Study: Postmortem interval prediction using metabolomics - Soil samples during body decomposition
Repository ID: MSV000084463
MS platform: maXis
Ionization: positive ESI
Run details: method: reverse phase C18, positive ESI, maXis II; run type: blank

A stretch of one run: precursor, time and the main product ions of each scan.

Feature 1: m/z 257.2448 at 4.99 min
105.038 (179), 117.091 (218), 141.077 (235), 163.063 (260), 201.186 (213), 239.131 (81), 240.190 (55), 255.057 (222), 257.248 (999)

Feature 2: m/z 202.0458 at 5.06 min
109.103 (330), 111.112 (211), 189.103 (46), 202.047 (999)

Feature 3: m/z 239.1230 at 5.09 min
95.072 (82), 99.106 (212), 109.085 (188), 149.064 (167), 162.864 (143), 163.037 (200), 163.076 (999), 175.100 (175), 179.989 (126), 221.085 (53), 235.064 (322), 239.125 (281)

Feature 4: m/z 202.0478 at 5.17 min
171.965 (56), 183.137 (214), 183.184 (119), 202.049 (999)

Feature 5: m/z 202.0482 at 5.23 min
97.043 (174), 132.099 (127), 155.139 (201), 166.100 (114), 193.080 (181), 202.049 (999)

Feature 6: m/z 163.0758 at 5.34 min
104.991 (81), 105.034 (316), 119.008 (34), 163.078 (999)

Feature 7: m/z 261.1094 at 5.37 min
80.945 (999), 217.078 (696), 242.204 (820)

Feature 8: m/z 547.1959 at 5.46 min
149.021 (44), 175.180 (25), 202.220 (29), 233.068 (145), 234.084 (24), 234.120 (38), 235.085 (41), 236.955 (52), 306.129 (47), 320.906 (35), 326.941 (54), 327.361 (15), 330.971 (37), 335.343 (10), 337.103 (999), 337.224 (12), 337.846 (23), 338.055 (39), 338.101 (330), 339.104 (154), 343.979 (36), 355.216 (29), 358.183 (22), 373.417 (30), 387.032 (43), 426.451 (16), 443.096 (29), 445.186 (32), 545.350 (31)

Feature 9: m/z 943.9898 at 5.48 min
283.089 (91), 350.281 (44), 356.049 (64), 371.085 (89), 461.173 (27), 572.268 (101), 599.190 (52), 630.820 (54), 660.992 (44), 779.130 (74), 901.994 (148), 923.090 (89), 939.450 (121), 943.999 (999)

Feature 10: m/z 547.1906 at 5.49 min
155.068 (37), 233.074 (345), 234.086 (32), 235.280 (17), 248.916 (19), 336.940 (23), 337.038 (76), 337.100 (999), 337.954 (23), 338.022 (32), 338.072 (109), 338.105 (302), 339.879 (19), 351.154 (32), 353.089 (41), 359.042 (25), 360.952 (43), 365.134 (41), 391.143 (42), 431.014 (37), 443.156 (30), 544.208 (21)

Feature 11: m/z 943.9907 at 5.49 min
169.124 (95), 205.111 (134), 337.091 (134), 341.234 (86), 372.995 (95), 413.022 (104), 425.078 (123), 454.924 (83), 517.050 (123), 557.274 (58), 665.404 (53), 695.069 (160), 736.081 (65), 789.958 (102), 791.190 (134), 879.004 (139), 902.019 (30), 943.983 (999)

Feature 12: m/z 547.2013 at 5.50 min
115.959 (19), 189.028 (27), 196.990 (18), 232.046 (24), 233.043 (73), 233.084 (141), 234.087 (64), 334.934 (16), 337.009 (36), 337.050 (105), 337.102 (999), 338.069 (54), 338.106 (171), 339.110 (66), 339.248 (14), 342.912 (13), 356.098 (23), 460.215 (16), 503.151 (17), 509.102 (10), 522.257 (13), 538.526 (23), 545.072 (16), 545.304 (21)

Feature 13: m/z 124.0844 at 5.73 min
106.075 (112), 124.087 (999)

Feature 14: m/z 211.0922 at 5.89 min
105.037 (551), 149.061 (999), 150.039 (141), 165.166 (150), 193.113 (124), 196.996 (150), 211.091 (118)

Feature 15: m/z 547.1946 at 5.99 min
231.057 (43), 233.038 (31), 233.082 (179), 237.147 (25), 336.972 (35), 337.046 (73), 337.106 (999), 338.025 (24), 338.057 (68), 338.102 (226), 338.217 (11), 339.110 (133), 375.048 (41), 376.257 (38), 528.864 (54)

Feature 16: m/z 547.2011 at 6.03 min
215.023 (32), 233.075 (114), 234.053 (29), 261.105 (22), 298.876 (42), 337.027 (89), 337.104 (999), 338.049 (20), 338.107 (302), 339.116 (47), 339.174 (29), 342.876 (18), 348.984 (14), 366.132 (30), 405.078 (12), 407.042 (25), 507.495 (30), 509.400 (58), 545.177 (27)

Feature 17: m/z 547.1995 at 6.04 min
231.091 (68), 233.047 (25), 233.080 (121), 234.082 (42), 317.064 (67), 333.167 (30), 336.970 (26), 337.017 (37), 337.101 (999), 337.737 (22), 338.022 (32), 338.108 (298), 339.118 (46), 513.107 (47), 540.801 (18), 545.182 (20), 545.267 (20)

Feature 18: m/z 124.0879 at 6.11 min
124.000 (136), 124.089 (999)

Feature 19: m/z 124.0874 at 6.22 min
123.041 (122), 124.035 (90), 124.065 (147), 124.089 (999)

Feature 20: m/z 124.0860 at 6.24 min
88.172 (81), 124.087 (999)

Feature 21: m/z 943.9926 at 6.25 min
258.140 (90), 315.703 (40), 337.102 (183), 341.119 (117), 359.070 (115), 361.736 (68), 389.310 (30), 429.064 (47), 482.887 (68), 532.697 (32), 545.968 (98), 574.875 (52), 627.204 (48), 627.959 (83), 628.937 (85), 645.105 (58), 695.089 (60), 737.041 (87), 739.211 (20), 840.858 (27), 921.584 (30), 925.099 (108), 941.206 (98), 943.992 (999)

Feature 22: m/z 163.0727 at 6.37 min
105.033 (264), 163.074 (999)

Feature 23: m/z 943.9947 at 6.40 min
325.205 (55), 337.073 (35), 337.100 (75), 353.147 (60), 433.084 (62), 449.007 (92), 473.142 (55), 510.916 (69), 517.905 (44), 626.076 (69), 626.957 (49), 648.046 (34), 648.327 (121), 795.497 (59), 943.992 (999)

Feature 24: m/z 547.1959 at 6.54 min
203.059 (37), 233.083 (173), 233.137 (39), 242.984 (13), 315.196 (30), 337.058 (112), 337.104 (999), 337.961 (30), 338.049 (24), 338.110 (201), 338.322 (15), 353.892 (37), 544.290 (27)

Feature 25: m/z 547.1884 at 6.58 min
229.247 (18), 231.042 (69), 233.073 (233), 234.071 (43), 263.246 (62), 267.092 (58), 296.180 (16), 296.953 (45), 333.068 (28), 335.987 (64), 336.875 (22), 337.058 (120), 337.102 (999), 338.078 (166), 338.106 (312), 339.096 (12), 342.300 (29), 365.117 (46), 506.867 (25), 508.149 (20)

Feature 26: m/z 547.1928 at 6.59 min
81.891 (26), 198.051 (44), 217.086 (26), 233.074 (190), 233.792 (15), 234.034 (19), 234.082 (13), 241.107 (11), 334.214 (36), 336.991 (16), 337.028 (31), 337.103 (999), 337.664 (13), 338.105 (170), 338.776 (18), 338.965 (26), 339.079 (28), 339.110 (37), 339.185 (32), 365.089 (24), 365.142 (30), 465.066 (21), 499.013 (12), 508.987 (32)

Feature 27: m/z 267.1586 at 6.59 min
228.736 (391), 236.151 (543), 245.063 (999)

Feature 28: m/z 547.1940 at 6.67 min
163.074 (36), 184.176 (50), 233.075 (179), 234.084 (83), 235.079 (38), 235.826 (27), 247.934 (44), 257.925 (24), 283.154 (39), 336.965 (32), 336.999 (80), 337.041 (88), 337.102 (999), 337.783 (15), 338.037 (48), 338.064 (31), 338.108 (189), 339.070 (16), 391.297 (19), 505.301 (41)

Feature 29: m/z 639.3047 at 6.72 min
124.037 (11), 158.873 (32), 301.964 (11), 311.958 (11), 323.187 (18), 324.110 (19), 325.195 (999), 326.159 (27), 326.204 (104), 327.174 (29), 327.205 (17), 331.095 (34), 337.014 (51), 337.101 (706), 337.861 (15), 338.089 (108), 339.114 (25), 339.362 (16), 340.107 (14), 340.354 (17), 343.823 (11), 352.694 (16), 359.431 (17), 454.878 (18), 509.848 (26), 583.773 (33), 619.920 (14), 637.300 (22)

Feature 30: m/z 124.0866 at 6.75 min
123.089 (76), 124.040 (137), 124.088 (999), 124.349 (35)

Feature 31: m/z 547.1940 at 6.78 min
151.987 (48), 155.984 (42), 233.080 (208), 234.088 (66), 272.780 (19), 336.800 (41), 336.976 (61), 337.103 (999), 337.281 (29), 337.312 (14), 338.098 (270), 339.109 (34), 366.143 (82), 367.131 (36), 375.163 (47), 376.168 (43), 436.794 (65), 482.053 (37), 487.210 (34), 487.278 (46), 488.311 (39), 498.463 (17), 499.100 (51), 509.288 (49), 510.219 (38), 526.966 (54), 545.351 (43)

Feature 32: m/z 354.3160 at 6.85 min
107.058 (254), 131.088 (490), 133.058 (68), 200.171 (50), 296.246 (127), 302.984 (168), 323.238 (82), 330.281 (114), 331.268 (277), 331.302 (999), 331.413 (77), 332.174 (145), 333.264 (104), 349.332 (136), 352.150 (191), 352.214 (254), 354.313 (291)

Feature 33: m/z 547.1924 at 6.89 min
119.085 (47), 225.027 (38), 232.969 (54), 233.076 (198), 234.031 (37), 247.090 (70), 258.935 (42), 267.166 (42), 305.133 (45), 333.301 (20), 335.156 (41), 336.981 (31), 337.101 (999), 337.385 (16), 338.082 (146), 338.112 (291), 339.068 (28), 365.114 (60), 365.141 (77), 375.161 (36), 421.071 (31), 433.949 (34), 487.288 (15)

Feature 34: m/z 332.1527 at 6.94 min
91.055 (178), 105.024 (128), 107.890 (130), 133.086 (85), 148.997 (141), 149.057 (999), 150.051 (123), 150.063 (115), 245.132 (90), 315.115 (176)

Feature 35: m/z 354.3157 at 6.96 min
95.013 (150), 131.089 (276), 216.186 (126), 238.092 (105), 242.142 (103), 267.250 (63), 273.182 (118), 296.111 (103), 303.175 (113), 312.175 (89), 313.246 (197), 313.290 (231), 314.292 (95), 321.110 (95), 330.292 (145), 331.230 (71), 331.311 (999), 332.314 (37), 333.294 (29), 349.309 (174)

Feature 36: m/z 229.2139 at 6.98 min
85.105 (528), 89.061 (547), 103.076 (999), 111.084 (151), 131.111 (433), 204.957 (264)

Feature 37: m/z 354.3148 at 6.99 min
75.013 (151), 149.093 (160), 150.096 (119), 181.190 (193), 229.201 (47), 233.074 (151), 254.128 (33), 261.218 (110), 297.246 (142), 313.294 (68), 314.298 (127), 331.258 (311), 331.300 (999), 332.260 (216), 332.287 (205), 332.313 (462), 337.278 (119), 344.182 (125), 352.253 (98), 352.364 (210), 354.310 (892)

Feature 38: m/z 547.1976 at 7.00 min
231.057 (56), 233.039 (41), 233.048 (60), 233.074 (225), 234.077 (53), 255.057 (118), 261.107 (46), 337.100 (999), 337.794 (19), 338.077 (44), 338.108 (188), 338.771 (20), 339.080 (34), 339.120 (95), 340.751 (26), 342.969 (46), 368.295 (68)

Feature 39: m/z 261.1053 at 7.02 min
94.980 (279), 175.004 (264), 203.048 (999), 225.141 (441), 227.027 (602), 227.128 (426)

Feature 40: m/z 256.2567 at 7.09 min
95.038 (589), 179.097 (474), 219.212 (576), 220.179 (679), 237.223 (999), 239.147 (474)
